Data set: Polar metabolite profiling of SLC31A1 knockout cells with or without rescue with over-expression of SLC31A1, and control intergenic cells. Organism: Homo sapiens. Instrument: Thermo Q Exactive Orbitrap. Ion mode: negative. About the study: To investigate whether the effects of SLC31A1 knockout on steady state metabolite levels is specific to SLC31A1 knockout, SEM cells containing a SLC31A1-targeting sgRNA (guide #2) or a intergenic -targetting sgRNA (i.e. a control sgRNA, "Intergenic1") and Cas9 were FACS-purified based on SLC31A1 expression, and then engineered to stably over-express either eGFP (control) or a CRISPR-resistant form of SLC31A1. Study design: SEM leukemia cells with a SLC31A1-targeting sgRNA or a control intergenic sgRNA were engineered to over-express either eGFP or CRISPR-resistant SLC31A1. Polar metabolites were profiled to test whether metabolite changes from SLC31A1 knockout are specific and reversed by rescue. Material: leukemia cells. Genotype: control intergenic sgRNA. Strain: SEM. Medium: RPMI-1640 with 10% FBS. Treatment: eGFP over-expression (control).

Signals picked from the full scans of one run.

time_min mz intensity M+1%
0.92 246.100 1.4e6 -
0.92 242.105 1.4e6 -
0.92 211.074 1.4e6 -
0.92 149.036 1.4e6 -
0.92 120.020 1.4e6 -
0.92 174.079 1.4e6 -
0.92 244.084 1.4e6 -
0.92 212.094 1.4e6 -
0.92 203.094 1.4e6 -
0.92 240.089 1.4e6 -
0.92 213.090 1.3e6 -
0.92 161.083 1.3e6 -
0.92 204.089 1.3e6 -
0.92 104.026 1.3e6 -
0.92 253.085 1.3e6 -
0.92 267.100 1.3e6 -
0.92 230.105 1.3e6 -
0.92 256.084 1.3e6 -
0.92 182.047 1.3e6 -
0.92 147.031 1.3e6 -
0.92 143.036 1.3e6 -
0.92 269.116 1.2e6 -
0.92 147.057 1.2e6 -
0.92 237.090 1.2e6 -
0.92 239.105 1.2e6 -
0.92 243.100 1.2e6 -
0.92 142.041 1.2e6 -
0.92 218.068 1.2e6 -
0.92 176.083 1.2e6 -
0.92 191.094 1.2e6 -
0.92 162.031 1.2e6 -
0.92 158.072 1.2e6 -
0.92 215.058 1.2e6 -
0.92 135.020 1.1e6 -
0.92 257.116 1.1e6 -
0.92 215.094 1.1e6 -
0.92 258.100 1.1e6 -
0.92 212.058 1.1e6 -
0.92 213.078 1.1e6 -
0.92 229.084 1.1e6 -
0.92 207.089 1.1e6 -
0.92 223.074 1.1e6 -
0.92 231.089 1.1e6 -
0.92 134.073 1.1e6 -
0.92 170.047 1.0e6 -
0.92 188.094 1.0e6 -
0.92 151.063 1.0e6 -
0.92 172.958 1.0e6 -
0.92 149.083 1.0e6 -
0.92 282.111 1.0e6 -
0.92 242.069 1.0e6 -
0.92 165.078 1.0e6 -
0.92 281.116 9.9e5 -
0.92 259.095 9.9e5 -
0.92 192.078 9.9e5 -
0.92 227.105 9.9e5 -
0.92 227.069 9.9e5 -
0.92 146.047 9.8e5 -
0.92 224.094 9.8e5 -
0.92 140.047 9.7e5 -
0.92 111.056 9.7e5 -
0.92 180.078 9.6e5 -
0.92 251.105 9.5e5 -
0.92 218.105 9.5e5 -
0.92 285.111 9.4e5 -
0.92 229.073 9.4e5 -
0.92 238.074 9.3e5 -
0.92 141.021 9.3e5 -
0.92 270.100 9.3e5 -
0.92 254.105 9.2e5 -
0.92 93.010 9.2e5 -
0.92 221.068 9.2e5 -
0.92 138.031 9.1e5 -
0.92 113.036 8.7e5 -
0.92 271.095 8.7e5 -
0.92 188.047 8.6e5 -
0.92 186.067 8.6e5 -
0.92 283.095 8.6e5 -
0.92 280.096 8.6e5 -
0.92 220.084 8.6e5 -
0.92 177.042 8.5e5 -
0.92 211.063 8.4e5 -
0.92 184.052 8.4e5 -
0.92 189.042 8.3e5 -
0.92 252.100 8.3e5 -
0.92 234.100 8.3e5 -
0.92 217.085 8.1e5 -
0.92 154.062 8.1e5 -
0.92 135.031 8.0e5 -
0.92 164.083 8.0e5 -
0.92 194.057 8.0e5 -
0.92 296.127 7.9e5 -
0.92 294.111 7.9e5 -
0.92 202.062 7.8e5 -
0.92 235.084 7.8e5 -
0.92 163.052 7.7e5 -
0.92 215.069 7.7e5 -
0.92 274.095 7.6e5 -
0.92 180.042 7.6e5 -
0.92 248.079 7.6e5 -
0.92 231.100 7.5e5 -
0.92 127.051 7.5e5 -
0.92 176.058 7.5e5 -
0.92 144.020 7.4e5 -
0.92 254.116 7.4e5 -
0.92 252.089 7.4e5 -
0.92 153.031 7.4e5 -
0.92 226.110 7.3e5 -
0.92 273.111 7.3e5 -
0.92 297.111 7.2e5 -
0.92 195.068 7.2e5 -
0.92 279.100 7.1e5 -
0.92 287.127 7.1e5 -
0.92 232.925 7.1e5 -
0.92 264.101 7.1e5 -
0.92 206.069 7.1e5 -
0.92 266.116 7.1e5 -
0.92 162.079 7.1e5 -
0.92 301.106 7.0e5 -
0.92 197.083 7.0e5 -
0.92 167.046 7.0e5 -
0.92 174.031 7.0e5 -
0.92 165.042 7.0e5 -
0.92 243.089 7.0e5 -
0.92 247.084 7.0e5 -
0.92 154.948 6.9e5 -
0.92 204.078 6.9e5 -
0.92 233.068 6.9e5 -
0.92 215.105 6.8e5 -
0.92 245.068 6.8e5 -
0.92 324.122 6.8e5 -
0.92 222.079 6.7e5 -
0.92 188.083 6.7e5 -
0.92 235.074 6.6e5 -
0.92 494.892 6.6e5 -
0.92 238.085 6.6e5 -
0.92 170.072 6.5e5 -
0.92 265.085 6.5e5 -
0.92 181.052 6.5e5 -
0.92 126.031 6.4e5 -
0.92 236.079 6.4e5 -
0.92 312.122 6.4e5 -
0.92 201.042 6.4e5 -
0.92 256.096 6.4e5 -
0.92 260.079 6.4e5 -
0.92 208.073 6.3e5 -
0.92 268.096 6.3e5 -
0.92 287.090 6.3e5 -
0.92 141.031 6.3e5 -
0.92 240.100 6.3e5 -
0.92 268.084 6.3e5 -
0.92 197.047 6.3e5 -
0.92 292.096 6.3e5 -
0.92 241.074 6.2e5 -
0.92 309.122 6.2e5 -
0.92 308.127 6.2e5 -
0.92 239.069 6.1e5 -
0.92 257.080 6.1e5 -
0.92 119.036 6.1e5 -
0.92 179.094 6.1e5 -
0.92 227.094 6.0e5 -
0.92 249.090 6.0e5 -
0.92 253.121 6.0e5 -
0.92 223.084 6.0e5 -
0.92 245.116 6.0e5 -
0.92 192.042 5.9e5 -
0.92 272.116 5.9e5 -
0.92 306.111 5.9e5 -
0.92 270.111 5.9e5 -
0.92 165.031 5.8e5 -
0.92 298.106 5.8e5 -
0.92 165.067 5.8e5 -
0.92 295.095 5.8e5 -
0.92 178.073 5.8e5 -
0.92 310.143 5.8e5 -
0.92 322.106 5.8e5 -
0.92 278.116 5.7e5 -
0.92 250.085 5.7e5 -
0.92 281.080 5.7e5 -
0.92 96.057 5.6e5 -
0.92 262.095 5.6e5 -
0.92 110.044 5.6e5 -
0.92 299.126 5.6e5 -
0.92 315.122 5.6e5 -
0.92 245.079 5.6e5 -
0.92 272.080 5.6e5 -
1.02 225.090 9.6e5 -
1.02 104.026 9.1e5 -
1.02 267.100 6.4e5 -
1.02 243.100 6.3e5 -
1.07 80.965 4.0e6 -
1.29 118.041 3.6e6 -
1.29 121.052 3.5e6 -
1.29 184.063 1.6e6 -
1.29 200.094 1.5e6 -
1.29 161.083 9.5e5 -
1.29 104.026 9.3e5 -
1.29 204.089 8.1e5 -
1.29 191.094 7.6e5 -
1.29 213.090 7.6e5 -
